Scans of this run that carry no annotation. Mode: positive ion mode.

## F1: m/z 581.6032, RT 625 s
strong (>30%): 331.1329 469.1982 509.1838
medium (5-30%): 199.0256 215.0658 227.1060 243.0308 257.0907 271.1007 272.0674 273.0623 287.1880 303.1243 315.1672 332.0811 347.1084 348.1418 375.1301 470.2287 510.2261 562.2897 563.0103

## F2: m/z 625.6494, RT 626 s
strong (>30%): 287.1102 375.2092 391.1512 513.1873 553.2843
medium (5-30%): 199.0521 215.0861 227.0558 243.1059 257.0764 271.1484 273.1155 315.1920 331.0838 347.1465 349.1161 359.1326 376.1769 392.1465 419.1549 514.1864 554.2305

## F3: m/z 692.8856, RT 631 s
strong (>30%): 336.1895 352.1308 366.1471 565.2839 567.2557 579.2618 580.2455 581.2642
medium (5-30%): 218.0553 232.1065 353.1631 354.1555 368.2188 370.1466 449.2699 463.3124 465.2336 479.2623 481.2018 566.2999 592.2529 674.3178

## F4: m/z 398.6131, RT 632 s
strong (>30%): 338.3199 380.3503 381.3327
medium (5-30%): 296.2997 339.3511
weak (<5%): 128.0113 297.3251 340.3704 341.2084 352.3518 368.3091 369.3539 382.3345

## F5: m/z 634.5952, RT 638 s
strong (>30%): 308.1316 336.1466 421.1942 521.2290 549.2573
medium (5-30%): 218.0773 309.0901 337.1325 354.1534 422.2531 449.2603 450.1987 522.2136 523.2393 550.2393
weak (<5%): 190.0481 208.1127 236.0316 338.1276 355.1988 463.2349 535.2906

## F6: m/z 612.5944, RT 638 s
strong (>30%): 196.1113 214.0991 499.2209
medium (5-30%): 186.0725 197.1099 399.1830 427.2143 500.2298 584.2965 585.3121
weak (<5%): 168.0495 186.8672 187.1169 215.1015 371.1783 417.1894 418.1289 428.1875 444.8510 445.1889 501.2619 527.2546

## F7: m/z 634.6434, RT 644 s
strong (>30%): 336.1465 421.2330 521.2322 549.2395
medium (5-30%): 218.0701 308.0854 337.1723 354.1938 422.2162 449.2112 522.2428 523.2455 550.2755
weak (<5%): 309.1337 326.1543 435.1668 450.0509 450.2890 616.0536

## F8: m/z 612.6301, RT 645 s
strong (>30%): 196.1064 214.0542 499.2293
medium (5-30%): 186.0855 197.1225 215.1511 314.2061 371.2672 399.2229 427.2870 445.2736 500.2337 584.2698 585.2518
weak (<5%): 181.0294 286.0765 297.2964 315.3473 416.9311 485.3407 527.2423 584.4138

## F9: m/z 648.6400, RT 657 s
strong (>30%): 322.1323 336.1536 435.2354 463.2070 535.2482 549.2460
medium (5-30%): 218.0806 250.0812 323.1357 337.1795 340.1167 354.0943 436.2368 449.2815 453.1824 464.2298 536.2896 550.2393
weak (<5%): 363.1647 437.2312 537.2812 620.3462

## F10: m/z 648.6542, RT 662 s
strong (>30%): 322.1194 336.1713 435.2135 463.2154 535.2200
medium (5-30%): 218.0237 232.0293 308.0727 337.0976 350.1019 363.2001 421.1304 436.2428 449.1872 451.2000 464.2329 521.1412 522.2822 536.2654 549.3067 550.2208 563.3248

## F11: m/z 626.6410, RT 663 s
strong (>30%): 196.0892 210.1541 214.0631 413.2399 513.2201 598.2924
medium (5-30%): 182.0867 186.1411 197.1065 228.0643 229.0840 328.1780 347.1158 385.2222 409.2104 427.2676 514.2903 527.1783 527.3680 599.2216 608.0847 610.3984

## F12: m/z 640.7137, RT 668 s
strong (>30%): 196.0933 214.0816 527.2682
medium (5-30%): 186.1034 197.1182 314.1401 427.2324 445.1111 528.3224 612.3625
weak (<5%): 215.2033 268.1700 428.2443 622.0491

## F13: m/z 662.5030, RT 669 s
strong (>30%): 336.1522 449.2445 549.2482
medium (5-30%): 218.1421 337.1381 354.2035 450.2171 550.2334 642.3910 643.3493
weak (<5%): 232.1801 236.0919 303.3313 304.2664 338.1204 467.2494 551.2853 644.3850

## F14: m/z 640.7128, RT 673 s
strong (>30%): 196.1099 214.1128 527.2712
medium (5-30%): 186.1138 197.1087 427.2406 428.2632 528.2670 612.2950
weak (<5%): 210.1582 215.0851 268.2431 314.1015 315.1295 399.1126 529.3390 622.2317

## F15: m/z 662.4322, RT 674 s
strong (>30%): 336.1616 449.2470 549.2760
medium (5-30%): 218.0837 337.1534 354.1899 550.3090 643.3309
weak (<5%): 219.0752 232.0841 236.0824 303.2848 338.1651 450.2220 467.2126 551.2831 644.3339

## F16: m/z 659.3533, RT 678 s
strong (>30%): 640.3575 641.3024
medium (5-30%): 642.3309
weak (<5%): 303.3286 643.2888

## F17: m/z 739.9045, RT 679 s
strong (>30%): 640.2344
medium (5-30%): 396.1156 480.3029 481.1705 494.4696 499.2098 500.2408 528.2101 557.0215 612.3032 666.1802 694.2409 700.1157
weak (<5%): 309.1471

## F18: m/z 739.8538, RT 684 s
strong (>30%): 364.0845 416.4966 418.3969 500.1274 594.4153 640.2986 654.4028 656.3084 716.1781
medium (5-30%): 426.3965 495.1440 497.3958 574.0540 591.4637 639.9581 646.4072 692.3211 711.6768 722.3961
weak (<5%): 647.3317

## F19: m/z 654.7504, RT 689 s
strong (>30%): 196.0873 210.1216 214.0977
medium (5-30%): 197.1406 211.1503 228.1348 427.2784 441.2628 527.2928 528.2328 541.3042 542.2506 626.3331
weak (<5%): 200.1511 229.1656 282.1459 315.2001 414.1339 428.1714 442.3418 625.9669 627.4005

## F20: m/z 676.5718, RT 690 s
strong (>30%): 336.1622 350.1769 549.2816 563.2806
medium (5-30%): 218.1194 232.1125 236.1167 337.1229 351.1371 354.1857 449.2540 463.2389 550.2882 564.2773
weak (<5%): 196.0971 219.0680 250.1252 368.1715 450.2643 464.2556 481.2282 565.2512

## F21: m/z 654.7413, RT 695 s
strong (>30%): 196.1140 210.1053 214.1087 228.1147 541.2709
medium (5-30%): 197.1573 211.1217 215.1129 229.0917 314.1576 427.1957 441.2577 527.2620 528.2774 542.2341 626.3233
weak (<5%): 186.1387 200.1139 414.2348 428.2106 442.2186 627.2934

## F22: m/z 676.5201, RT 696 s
strong (>30%): 336.1536 350.1773 463.2547 549.2668 563.2882
medium (5-30%): 218.1119 232.1349 236.0982 337.1583 351.1797 354.1799 449.2653 464.3046 550.2770 564.2861 565.3077
weak (<5%): 219.0963 250.1292 338.2340 368.2083 450.2333 656.3156

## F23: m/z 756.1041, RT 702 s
strong (>30%): 497.1703 513.1174 541.1172 654.2830
medium (5-30%): 210.0831 244.0532 484.0840 495.0720 496.0214 499.1383 514.9129 515.1512 516.1469 519.8027 522.9282 557.6172 597.2406 636.3032 655.1943 655.4125 708.1777 711.1776

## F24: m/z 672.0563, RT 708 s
strong (>30%): 654.3894 655.3318
medium (5-30%): 656.3289

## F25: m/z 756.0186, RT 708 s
strong (>30%): 514.1471 654.3774 655.2646 708.2098
medium (5-30%): 305.1157 310.3343 327.2405 482.1467 483.1131 497.0225 497.2432 544.3347 564.1494 573.3677 574.2418 578.3034 663.2720 672.6170 692.3015 702.9279 710.2568 718.2407

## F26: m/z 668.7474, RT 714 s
strong (>30%): 210.1379 228.0987 541.2992
medium (5-30%): 196.1240 200.0707 211.1363 214.0969 328.1143 441.1980 455.2562 555.3253
weak (<5%): 229.1044 282.2446 413.2939 456.1989 542.3525 640.3126 640.4858 641.3181

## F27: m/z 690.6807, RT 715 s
strong (>30%): 336.1485 350.1807 463.2709 563.2698 577.2887
medium (5-30%): 218.1180 232.0943 337.1656 351.1285 354.2493 368.1850 464.2165 477.2463 478.2374 564.2411 578.2816
weak (<5%): 210.1962 211.1535 250.0872 352.2005 565.2777 579.3225

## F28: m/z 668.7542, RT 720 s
strong (>30%): 210.0954 228.1501 541.2826
medium (5-30%): 196.0829 200.1263 211.1420 214.0989 441.2511 455.3025 542.3207 555.2991 640.3267
weak (<5%): 215.1302 229.0850 328.2681 413.3406 442.2475 459.0479 556.2781 641.3306

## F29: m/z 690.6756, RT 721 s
strong (>30%): 336.1818 350.1966 563.2648 577.2979
medium (5-30%): 218.1586 232.0897 337.1507 351.1790 368.1371 463.2632 464.2577 477.2273 564.2631 578.2753
weak (<5%): 233.0869 236.1090 250.0826 268.1208 352.2230 354.0787 565.2438

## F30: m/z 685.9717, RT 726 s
strong (>30%): 668.4255 669.3254
medium (5-30%): 670.3268

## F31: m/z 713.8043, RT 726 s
strong (>30%): 668.3741 669.3495
medium (5-30%): 210.1410 228.1481 670.3861
weak (<5%): 214.0688 441.2932 541.2811 667.9316

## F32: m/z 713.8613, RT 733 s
strong (>30%): 668.3834
medium (5-30%): 210.1116 541.3250 669.3660
weak (<5%): 196.1100 228.1015 441.2747 640.3976 667.6572 670.2801

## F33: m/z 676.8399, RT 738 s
strong (>30%): 336.1654 350.1646 463.2958 549.2772 563.2964 668.3991
medium (5-30%): 218.1261 232.1373 337.1323 351.1953 354.1609 368.2094 449.2245 450.1982 464.2700 550.2963 564.3142 669.3979
weak (<5%): 211.1405 480.2719 565.2902 670.4009

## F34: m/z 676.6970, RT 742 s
strong (>30%): 336.1406 350.1747 549.2772 563.2850 668.3675
medium (5-30%): 218.0903 232.0803 337.1521 351.2041 354.1541 368.2225 449.2684 450.2645 463.2897 464.2721 550.2986 564.2881 669.3676
weak (<5%): 236.0412 467.2292 547.3180 565.2676

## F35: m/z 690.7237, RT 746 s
strong (>30%): 336.1512 350.1752 563.2819 577.2629
medium (5-30%): 232.0557 337.1476 351.1880 354.1703 368.1856 463.2615 477.2503 564.2614 578.2365
weak (<5%): 210.1219 218.0893 250.0728 338.2016 352.2388 464.3495 478.2922 565.3019 576.3245

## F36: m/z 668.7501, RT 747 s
strong (>30%): 210.1143
medium (5-30%): 196.1012 211.1473 214.1211 228.0533 229.1256 377.1475 441.2851 455.2970 541.2330 542.2609 555.2850 556.2896 640.3066
weak (<5%): 200.1575 395.1990 413.1017 414.1874 442.2941 458.8521 543.2899 639.9010

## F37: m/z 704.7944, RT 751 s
strong (>30%): 350.1725 577.2925
medium (5-30%): 232.1023 250.1079 351.1960 368.1735 477.2629 478.2591 578.3002
weak (<5%): 233.0999 352.2082 579.2914

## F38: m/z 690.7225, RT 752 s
strong (>30%): 336.1542 350.1846 563.2783 577.3255 682.3846
medium (5-30%): 232.0730 233.0942 351.2015 354.0895 368.1783 417.2850 463.2602 477.2287 564.2848 578.2307 683.3488
weak (<5%): 210.0865 265.1328 399.2704 456.3041 464.2465 565.2799

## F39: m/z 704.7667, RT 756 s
strong (>30%): 350.1683 577.3010
medium (5-30%): 232.0845 351.1229 368.1247 477.2160 478.2823 578.3068
weak (<5%): 210.0955 233.0884 250.1485 352.2327 369.1290

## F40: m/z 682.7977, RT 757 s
strong (>30%): 210.1282 228.0912
medium (5-30%): 200.1481 211.1143 229.0677 455.2745 456.2602 555.2958 556.2723 654.4222
weak (<5%): 328.1229

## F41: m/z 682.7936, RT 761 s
strong (>30%): 210.1161 228.1320 555.2728
medium (5-30%): 200.1425 211.0771 328.2219 455.2054 556.2548 654.3039
weak (<5%): 199.7726 211.2492 224.1109 229.1288 427.2555 456.2709 472.8392 473.2553 557.3248 655.3889

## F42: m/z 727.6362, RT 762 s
strong (>30%): 682.3759
medium (5-30%): 210.1175 228.1684 455.3183 555.2375 683.3234
weak (<5%): 211.1348 435.3142 436.3411 556.3220 707.3138

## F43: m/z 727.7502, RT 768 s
strong (>30%): 682.3875 683.3434
medium (5-30%): 210.1471 228.1142 555.3159
weak (<5%): 211.1403 435.3646 453.2796 455.3061 556.3302 654.4547

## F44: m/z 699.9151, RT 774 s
strong (>30%): 682.4080 683.3665
weak (<5%): 210.1377 654.3590 655.3610

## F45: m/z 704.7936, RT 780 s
strong (>30%): 350.1708 577.2638
medium (5-30%): 232.1464 351.1402 368.1787 477.2667 578.2527
weak (<5%): 210.1767 233.0874 250.1097 352.1245 478.2370 495.3211 496.2971 579.2679

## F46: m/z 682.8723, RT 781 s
strong (>30%): 210.1121 228.1344 555.2817
medium (5-30%): 211.0860 328.2625 455.2662 556.2958 676.3196 677.3150
weak (<5%): 200.1417 229.1353 456.2355 473.1897 654.2426 678.3262

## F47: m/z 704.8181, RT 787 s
strong (>30%): 350.1813 577.2957
medium (5-30%): 232.0934 351.1707 368.1706 477.2727 578.2721
weak (<5%): 233.0511 250.1168 352.1610 364.1980 478.2105 495.3515 579.2744

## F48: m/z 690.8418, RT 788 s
strong (>30%): 336.1460 350.1620 563.2708 571.3708 577.2689
medium (5-30%): 218.0407 232.1270 337.1305 351.1609 368.1989 463.2613 477.2726 564.2692 572.4619 578.2531 682.4453 683.3813
weak (<5%): 250.2211 352.2004 354.0856 464.2563 646.3879

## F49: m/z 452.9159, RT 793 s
strong (>30%): 312.3583
medium (5-30%): 172.1765 310.3517 313.3315
weak (<5%): 184.1949 314.3911

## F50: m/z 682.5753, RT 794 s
strong (>30%): 210.1026 228.0965 555.3236
medium (5-30%): 200.0701 211.2196 455.2301 456.2814 473.2683 553.3224 556.3237 654.3676 662.2708 663.4263
weak (<5%): 229.0255 328.2542 329.1945 535.2539 569.3959 636.2794 637.4052 645.3885 673.9911

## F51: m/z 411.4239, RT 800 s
strong (>30%): 393.3077
medium (5-30%): 173.0911 175.0929 191.1119 213.1081 215.1368 267.1278 394.2420
weak (<5%): 192.1374 201.1099 231.1680 269.1300 309.2552 324.2367 395.2825

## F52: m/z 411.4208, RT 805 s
strong (>30%): 393.2862 394.2762
medium (5-30%): 173.0825 175.0589 191.0845 200.0182 201.1029 215.1021 231.0921 267.1561 269.1776 285.1574 309.1838 323.2415 327.1887 381.2248 391.3683
weak (<5%): 171.0422 213.1046 270.1912 341.1959 365.2602

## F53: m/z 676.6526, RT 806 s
strong (>30%): 336.1684 350.1583 549.2716 563.2690
medium (5-30%): 218.0844 232.1157 337.1329 351.1994 354.1522 368.1158 449.2631 463.3062 464.2590 550.4156 564.2497 631.3759 632.3145 657.3795
weak (<5%): 307.1352 450.2296 565.3643 656.5139

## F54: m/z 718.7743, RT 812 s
strong (>30%): 350.1761 364.1694 591.2946
medium (5-30%): 232.1376 246.1406 351.1727 365.1750 477.2679 491.2790 492.2515 592.3047 702.4668
weak (<5%): 233.0815 366.2814 368.2601 382.2201 593.3342 604.3304 605.2537 683.3632 701.3864

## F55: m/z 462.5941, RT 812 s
strong (>30%): 166.0685
medium (5-30%): 148.0530 167.0240
weak (<5%): 186.1408 445.4269

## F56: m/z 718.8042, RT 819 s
strong (>30%): 350.1732 364.2060 591.3116
medium (5-30%): 232.0556 246.1112 365.2269 382.1510 477.3279 491.2339 492.3578 592.2802 593.3384 699.4448 701.3802 702.4150
weak (<5%): 233.1456 351.1480 368.1862 509.1830 602.5682 679.4893 682.3560

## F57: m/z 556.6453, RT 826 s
strong (>30%): 378.2720 524.3708 539.1025
medium (5-30%): 256.0350 312.2180 378.7808 379.2755 494.3268 515.0688 523.1923 525.0753 525.3243 526.0327 538.3930 540.0410
weak (<5%): 283.1801 375.2442 376.4266 495.3660 513.2280 515.9154 537.4115

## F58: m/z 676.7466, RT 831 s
strong (>30%): 336.1501 350.1554 549.2540 563.2828
medium (5-30%): 218.0862 232.0894 337.1333 351.1366 354.0864 449.2594 463.2272 464.2441 550.3048 564.2637 631.3354
weak (<5%): 218.9949 352.1996 419.3079 551.3039 565.2290 657.4295 658.2751

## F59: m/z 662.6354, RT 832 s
strong (>30%): 336.1520 380.3217 549.2711
medium (5-30%): 218.0804 236.0849 337.1196 354.1699 381.3030 449.2810 450.2752 550.2563 643.3082
weak (<5%): 219.1189 338.0815 355.2294 382.3477 489.3393 551.4162 590.3665 644.3942 645.3707 646.4398

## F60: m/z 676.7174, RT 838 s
strong (>30%): 336.1269 350.1726 549.2756 563.2697
medium (5-30%): 218.0398 232.1351 337.1431 351.1497 354.0988 368.2055 449.2174 463.2464 464.2894 550.2753 564.2744 657.2836
weak (<5%): 236.0767 450.2002 565.2185 631.2618 633.2202 658.4476

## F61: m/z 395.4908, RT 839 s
strong (>30%): 269.1977 293.2042 311.2043 377.2927
medium (5-30%): 185.2161 211.1607 237.1315 241.2185 251.1678 253.2047 267.1627 268.1277 271.1352 283.2839 294.2032 297.1564 307.2324 312.2106 325.2413 335.2239 337.3190 378.3130

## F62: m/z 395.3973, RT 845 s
strong (>30%): 269.1802 293.1920 311.1846 377.2839
medium (5-30%): 211.1737 251.1627 252.1578 253.1584 268.2022 270.1539 271.1542 294.2252 297.2390 307.1949 312.1909 321.2073 325.1853 378.2709
weak (<5%): 267.1873 283.1888 299.3188 335.2376

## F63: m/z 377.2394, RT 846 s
strong (>30%): 157.0592 159.1228 171.0708 197.2045 249.1471 251.1544 253.1224 293.1985 294.1992
medium (5-30%): 129.0124 155.0167 156.0683 172.1313 183.1227 185.0942 199.1159 211.0100 213.1235 223.1670 225.1148 252.1608 308.1849

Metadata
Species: Fungi
Mass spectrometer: amaZon X
Preparation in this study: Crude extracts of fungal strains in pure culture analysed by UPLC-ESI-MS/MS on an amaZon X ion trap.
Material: crude extract of pure fungal culture
Setting: root endosphere isolate
Method: UPLC-ESI-MS/MS, amaZon X
Dataset: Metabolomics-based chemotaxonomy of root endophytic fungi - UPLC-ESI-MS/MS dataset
